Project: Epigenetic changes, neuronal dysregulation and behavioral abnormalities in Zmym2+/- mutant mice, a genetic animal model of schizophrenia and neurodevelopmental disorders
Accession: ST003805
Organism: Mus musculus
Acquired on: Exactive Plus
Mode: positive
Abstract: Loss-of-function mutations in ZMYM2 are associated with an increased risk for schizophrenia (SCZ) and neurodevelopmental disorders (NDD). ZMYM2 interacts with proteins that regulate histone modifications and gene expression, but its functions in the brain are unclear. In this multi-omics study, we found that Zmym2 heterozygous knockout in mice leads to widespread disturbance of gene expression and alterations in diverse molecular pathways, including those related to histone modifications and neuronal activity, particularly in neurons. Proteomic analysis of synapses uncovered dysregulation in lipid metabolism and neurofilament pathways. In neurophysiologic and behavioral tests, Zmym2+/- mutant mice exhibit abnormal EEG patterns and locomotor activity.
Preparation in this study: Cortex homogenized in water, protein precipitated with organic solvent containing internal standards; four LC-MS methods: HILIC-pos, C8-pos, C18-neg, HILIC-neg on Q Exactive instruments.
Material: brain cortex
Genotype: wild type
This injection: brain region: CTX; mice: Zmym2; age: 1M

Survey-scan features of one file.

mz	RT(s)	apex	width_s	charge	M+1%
564.359	166	9.2e4	6	1	29
379.249	167	1.1e5	5	2	41
608.386	170	9.1e4	5	1	25
401.262	170	1.5e5	5	1	10
273.019	173	2.0e5	10	1	13
251.037	173	1.5e5	10	1	9
652.412	173	7.6e4	4	1	31
285.131	174	9.7e4	39	1	16
423.275	174	2.0e5	5	2	48
357.236	177	7.9e4	3	1	11
445.288	177	2.8e5	5	2	43
329.157	178	1.1e5	35	1	17
379.249	179	1.2e5	4	1	11
467.301	180	4.3e5	4	2	46
274.238	180	2.8e5	21	-	-
307.267	180	1.2e5	14	-	-
424.052	180	2.1e5	8	1	21
306.264	181	7.2e5	15	-	-
401.262	181	2.1e5	4	2	42
490.317	181	1.2e5	5	-	-
489.816	182	3.6e5	4	-	-
423.275	183	3.1e5	4	2	41
286.238	184	1.3e5	17	1	19
468.244	184	1.3e5	6	1	24
317.120	184	2.4e5	5	1	16
580.040	184	1.6e5	4	1	28
445.288	184	5.0e5	4	1	14
445.790	185	2.1e5	4	-	-
269.136	185	9.2e4	34	-	-
318.264	186	1.2e5	13	-	-
468.304	186	1.2e5	4	-	-
246.160	187	1.1e5	4	-	-
370.571	188	8.9e4	3	-	-
291.144	188	8.4e4	14	-	-
449.154	188	7.8e5	234	-	-
240.207	189	1.0e5	12	1	16
298.198	189	1.2e5	9	-	-
233.078	189	1.0e5	12	-	-
1004.621	189	8.6e4	3	1	50
556.297	189	7.0e4	5	-	-
266.172	189	7.2e4	12	-	-
244.191	189	2.2e5	9	-	-
226.180	190	7.4e4	10	-	-
289.256	190	7.2e4	6	-	-
400.590	190	8.6e4	2	-	-
1048.647	190	7.8e4	3	1	60
376.247	191	5.6e5	3	3	48
288.253	191	4.3e5	7	-	-
370.571	191	1.9e5	3	3	51
311.146	191	1.8e5	25	1	16
241.203	191	1.2e5	3	2	31
227.126	191	8.9e4	21	-	-
361.571	191	7.5e4	3	3	41
1092.673	191	1.0e5	3	1	51
556.858	192	3.5e5	3	-	-
385.581	192	3.1e5	3	3	35
557.359	192	9.4e4	3	-	-
308.170	192	7.5e4	14	-	-
385.247	193	4.0e5	3	1	10
304.248	193	1.0e5	9	-	-
399.922	193	5.3e5	4	3	60
334.186	193	1.7e5	15	-	-
568.853	193	1.0e5	3	-	-
323.146	193	8.9e4	26	-	-
339.141	193	1.2e5	16	-	-
438.605	193	8.0e4	2	-	-
400.591	194	1.8e5	2	3	37
367.172	194	1.2e5	18	-	-
623.870	194	1.0e5	3	2	89
423.600	194	7.4e4	1	-	-
381.188	194	9.2e4	13	-	-
414.597	195	6.8e5	3	3	57
394.244	195	1.6e5	3	-	-
409.256	195	1.0e5	2	-	-
423.933	195	8.6e4	3	-	-
646.385	195	7.3e4	4	-	-
429.273	195	8.0e5	3	3	69
309.227	195	1.6e5	9	-	-
408.922	195	8.3e4	3	-	-
473.634	195	2.9e5	2	-	-
421.609	195	1.6e5	3	-	-
328.145	195	1.0e5	11	-	-
244.227	195	9.6e4	6	-	-
291.243	195	8.5e4	5	-	-
451.275	195	8.5e4	4	-	-
276.253	195	8.0e4	5	-	-
667.926	196	1.0e5	3	-	-
258.243	196	8.3e4	8	-	-
493.612	196	7.2e4	1	-	-
450.961	196	4.2e5	3	-	-
450.157	196	2.0e5	234	-	-
453.282	196	1.1e5	9	-	-
438.609	196	8.9e4	2	-	-
293.136	196	8.3e4	8	-	-
487.214	196	7.0e4	4	-	-
465.951	196	1.3e5	2	-	-
496.977	196	1.2e5	2	-	-
667.896	196	1.2e5	5	2	67
645.883	196	1.1e5	3	-	-
397.183	196	9.1e4	20	-	-
657.408	196	8.5e4	3	-	-
438.266	196	8.5e4	2	-	-
408.222	196	8.3e4	11	-	-
458.958	196	6.3e5	3	-	-
327.141	196	5.9e5	12	-	-
336.201	196	2.7e5	13	-	-
308.134	196	1.2e5	11	-	-
413.178	196	1.0e5	12	-	-
503.318	197	1.6e5	2	-	-
253.143	197	1.4e5	16	-	-
524.545	197	8.1e4	187	-	-
667.424	197	4.3e5	4	-	-
473.968	197	3.5e5	2	-	-
401.178	197	2.8e5	9	-	-
438.273	197	2.0e5	2	-	-
689.909	197	1.7e5	3	2	63
423.598	197	1.5e5	2	-	-
480.627	197	1.4e5	3	3	101
399.199	197	1.3e5	14	-	-
396.222	197	1.2e5	7	-	-
678.918	197	1.2e5	5	-	-
351.178	197	1.1e5	8	-	-
451.148	197	8.8e4	3	-	-
459.292	197	3.3e5	2	-	-
332.279	197	1.2e5	4	-	-
479.345	197	1.1e5	2	-	-
277.128	197	8.6e4	4	-	-
362.217	197	8.0e4	12	-	-
318.263	197	6.1e5	4	1	23
482.301	197	1.9e5	3	3	70
711.923	197	1.6e5	3	-	-
488.978	197	1.6e5	3	-	-
410.238	197	1.4e5	8	-	-
487.049	197	1.4e5	3	-	-
495.302	198	2.4e5	2	-	-
254.172	198	2.0e5	8	-	-
341.157	198	1.7e5	11	-	-
533.005	198	1.5e5	3	-	-
751.971	198	1.3e5	2	-	-
299.147	198	9.8e4	5	-	-
525.322	198	8.7e4	4	-	-
502.650	198	7.8e5	3	-	-
487.975	198	7.5e5	3	3	88
517.659	198	4.0e5	4	-	-
547.011	198	2.2e5	2	-	-
755.948	198	1.5e5	5	-	-
733.936	198	1.5e5	3	2	87
222.146	198	1.4e5	7	-	-
467.621	198	1.4e5	2	3	110
452.952	198	1.1e5	1	-	-
295.152	198	1.0e5	35	-	-
701.435	198	8.9e4	2	-	-
438.267	198	7.7e4	2	-	-
383.167	198	7.6e4	7	-	-
510.312	199	2.1e5	3	-	-
495.636	199	1.8e5	3	-	-
450.233	199	1.4e5	5	-	-
297.169	199	7.2e4	38	-	-
302.160	199	7.0e4	2	-	-
503.316	199	2.4e5	2	-	-
397.010	199	2.2e5	2	-	-
396.759	199	2.0e5	3	-	-
359.185	199	7.8e4	5	-	-
517.326	199	4.4e5	4	-	-
510.331	199	1.0e5	3	-	-
712.425	199	9.4e4	3	-	-
350.217	199	7.2e4	4	-	-
509.977	199	2.0e5	6	-	-
531.999	200	2.9e5	6	3	116
524.653	200	2.0e5	4	3	93
343.173	200	1.2e5	10	-	-
547.350	200	1.1e5	5	-	-
546.678	200	5.2e5	1	-	-
403.509	200	3.5e5	2	-	-
576.028	200	2.4e5	3	-	-
369.188	200	1.8e5	21	-	-
539.328	200	1.8e5	6	3	114
503.320	200	1.4e5	3	3	96
322.186	200	1.4e5	8	-	-
822.018	200	1.2e5	6	-	-
325.162	200	1.1e5	28	-	-
376.233	200	9.6e4	11	-	-
420.260	200	8.0e4	6	-	-
554.672	200	7.6e4	2	-	-
255.226	200	7.5e4	2	-	-
497.310	200	2.5e5	1	-	-
517.995	200	2.1e5	2	-	-
511.981	200	1.8e5	3	-	-
511.654	200	1.0e5	3	-	-
777.962	200	1.0e5	4	-	-
425.214	200	7.7e4	5	-	-
502.984	200	4.6e5	3	-	-
414.516	200	4.2e5	4	2	48
554.003	200	2.1e5	5	3	90
410.260	200	2.1e5	2	-	-
403.760	200	1.5e5	2	-	-
268.019	200	1.2e5	7	-	-
533.340	200	8.2e4	3	-	-
414.766	201	4.9e5	3	-	-
254.222	201	3.1e5	7	-	-
547.342	201	2.4e5	2	-	-
415.194	201	1.7e5	9	-	-
341.195	201	8.2e4	2	-	-
419.524	201	4.0e5	3	-	-
821.516	201	3.6e5	4	-	-
426.024	201	2.5e5	5	-	-
421.515	201	2.4e5	3	-	-
408.518	201	1.7e5	5	-	-
437.281	201	1.5e5	4	-	-
569.013	201	1.3e5	4	-	-
546.346	201	1.2e5	2	-	-
443.524	201	1.1e5	3	-	-
539.996	201	1.0e5	3	-	-
526.993	201	9.9e4	2	-	-
271.115	201	8.9e4	5	-	-
433.204	201	8.1e4	2	-	-
234.950	201	7.4e4	9	-	-
430.531	201	7.4e5	4	-	-
436.529	201	4.7e5	4	-	-
532.670	201	2.6e5	3	-	-
475.215	201	1.5e5	5	-	-
236.168	201	1.3e5	6	-	-
443.779	201	1.1e5	3	-	-
489.231	201	9.0e4	8	-	-
448.037	201	2.1e5	3	-	-
421.262	201	1.4e5	2	-	-
383.168	201	8.5e4	6	-	-
300.180	201	7.6e4	5	-	-
568.680	202	2.4e5	2	-	-
598.028	202	1.4e5	3	-	-
465.290	202	1.3e5	2	-	-
285.169	202	7.2e4	3	-	-
425.522	202	4.6e5	3	-	-
561.353	202	2.8e5	4	3	123
318.191	202	2.0e5	7	-	-
237.148	202	2.0e5	15	-	-
583.354	202	1.6e5	3	-	-
466.228	202	1.3e5	3	-	-
243.207	202	1.2e5	4	-	-
577.031	202	1.1e5	2	-	-
866.045	202	7.8e4	2	-	-
240.207	202	7.5e4	5	-	-
447.535	202	4.4e5	3	-	-
425.773	202	4.2e5	4	2	30
436.779	202	3.6e5	3	-	-
437.030	202	3.1e5	3	2	29
430.782	202	2.4e5	3	-	-
395.211	202	1.8e5	3	-	-
576.363	202	1.7e5	3	-	-
265.189	202	1.2e5	3	-	-
267.158	202	1.1e5	2	-	-
612.704	202	9.6e4	3	-	-
448.287	202	8.8e4	4	-	-
383.204	202	8.2e4	30	-	-
448.254	202	7.3e4	6	-	-
302.269	203	5.3e5	4	1	17
458.541	203	4.5e5	2	2	60
865.543	203	3.2e5	3	-	-
469.549	203	1.9e5	3	-	-
684.344	203	1.7e5	3	1	49
432.522	203	1.6e5	1	-	-
443.274	203	1.5e5	3	-	-
313.162	203	1.4e5	13	-	-
459.220	203	1.2e5	13	-	-
327.178	203	1.1e5	28	-	-
447.786	203	4.7e5	3	-	-
458.793	203	3.5e5	2	-	-
469.800	203	2.8e5	3	-	-
443.281	203	1.4e5	3	-	-
454.786	203	1.0e5	1	-	-
380.228	203	9.3e4	6	-	-
549.252	203	9.0e4	2	-	-
408.223	203	8.1e4	3	-	-
465.540	203	7.9e4	4	-	-
394.207	203	7.6e5	4	-	-
480.806	203	2.1e5	2	-	-
583.688	203	1.3e5	2	-	-
605.382	203	1.3e5	2	3	98
627.400	203	2.1e5	3	-	-
975.106	203	1.5e5	3	-	-
249.196	203	1.4e5	4	-	-
465.794	203	1.3e5	1	-	-
576.025	203	1.2e5	2	-	-
464.285	203	9.6e4	3	-	-
772.396	203	7.7e4	2	-	-
473.236	203	7.4e4	10	-	-
973.602	204	5.3e5	5	1	70
377.180	204	3.2e5	4	-	-
413.266	204	1.3e5	3	-	-
627.714	204	1.0e5	2	-	-
529.841	204	9.9e4	5	-	-
480.555	204	2.7e5	3	-	-
502.569	204	1.1e5	3	-	-
491.562	204	1.1e5	4	2	92
504.040	204	8.4e4	5	-	-
302.938	204	7.7e4	75	-	-
496.570	204	6.2e5	3	-	-
591.037	204	8.8e4	2	-	-
513.574	204	8.6e4	2	-	-
258.206	204	7.6e4	5	-	-
685.433	204	4.3e5	3	-	-
518.583	204	4.3e5	3	-	-
995.615	204	3.2e5	3	2	107
1017.628	204	2.0e5	3	-	-
491.810	204	1.2e5	2	-	-
481.308	204	7.5e4	2	-	-
1019.134	204	7.3e4	2	-	-
507.577	205	5.4e5	4	-	-
974.104	205	5.1e5	3	2	74
502.818	205	9.8e4	3	-	-
223.133	205	8.1e4	5	-	-
540.095	205	6.5e5	3	-	-
529.590	205	2.7e5	4	-	-
713.781	205	5.2e5	3	3	117
728.791	205	2.9e5	4	3	78
671.092	205	2.2e5	4	-	-
1018.130	205	1.9e5	2	2	79
685.767	205	1.6e5	3	-	-
540.597	205	1.6e5	4	-	-
392.228	205	1.2e5	7	-	-
290.269	205	9.5e4	3	-	-
539.844	205	5.8e5	3	1	18
551.102	205	3.5e5	4	2	42
550.851	205	3.4e5	3	2	80
1039.641	205	1.1e5	4	2	71
562.610	205	8.9e4	3	-	-
573.115	206	1.6e5	2	2	48
380.155	206	7.5e4	5	-	-
728.456	206	3.0e5	3	-	-
758.141	206	9.2e4	3	-	-
540.346	206	4.3e5	4	-	-
562.108	206	2.7e5	4	-	-
561.858	206	2.2e5	3	2	72
385.183	206	2.1e5	10	-	-
757.807	206	1.4e5	2	-	-
365.045	206	9.4e4	3	-	-
743.132	207	1.6e5	4	3	132
572.864	207	1.4e5	3	2	58
399.178	207	1.2e5	3	-	-
225.110	207	1.4e5	6	-	-
241.141	208	1.8e5	7	1	14
346.222	208	8.0e4	16	-	-
252.157	208	3.6e5	4	1	15
230.175	209	1.6e5	5	1	16
309.168	209	1.0e5	29	-	-
290.985	209	1.0e5	5	-	-
337.199	209	8.0e4	9	-	-
268.188	209	2.9e5	4	1	15
236.162	209	1.8e5	4	1	14
261.110	210	2.3e5	5	-	-
552.265	210	1.7e5	3	1	29
384.295	210	1.4e5	5	1	21
500.083	210	2.3e5	3	1	28
505.039	210	1.3e5	3	1	30
459.239	211	1.3e5	3	2	47
367.269	211	7.4e4	4	-	-
239.127	211	7.4e4	9	-	-
356.279	211	1.3e5	3	1	26
223.169	211	1.2e5	26	-	-
366.107	211	9.3e4	5	-	-
251.128	211	6.7e5	4	1	16
273.110	211	2.6e5	4	1	13
238.178	211	1.7e5	3	-	-
292.227	211	8.8e4	3	-	-
348.311	212	7.1e5	3	1	22
268.238	212	3.0e5	3	1	15
480.244	212	7.7e5	3	1	24
316.285	212	2.6e5	3	1	20
463.217	212	7.9e4	3	-	-
436.254	213	1.5e5	6	1	26
257.222	213	8.3e4	3	-	-
235.133	213	1.5e5	5	1	17
249.149	213	1.0e5	6	-	-
289.141	213	7.3e4	5	-	-
227.212	213	1.1e5	3	-	-
281.174	213	8.9e4	22	-	-
347.222	214	5.6e5	3	1	23
328.285	214	1.3e5	3	1	22
343.210	214	7.3e4	4	-	-
288.129	214	1.2e5	4	-	-
280.188	214	7.9e4	4	-	-
304.285	214	1.0e5	3	-	-
362.217	215	3.1e5	6	1	22
360.311	215	1.9e5	3	1	23
272.222	215	8.8e4	4	-	-
307.097	215	2.9e5	3	1	21
329.079	215	1.2e5	3	1	23
605.278	215	7.1e4	3	-	-
320.243	215	1.9e5	4	1	17
638.302	216	1.3e5	3	1	33
268.188	216	1.6e5	6	-	-
526.286	216	1.1e5	4	1	29
531.242	217	1.5e5	4	1	27
452.249	217	3.9e5	4	1	22
364.269	217	2.0e5	3	1	20
362.142	217	1.7e5	3	1	24
353.082	218	6.1e5	3	1	20
331.100	218	4.0e5	3	1	20
348.127	218	2.6e5	3	1	22
457.205	218	2.5e5	4	1	20
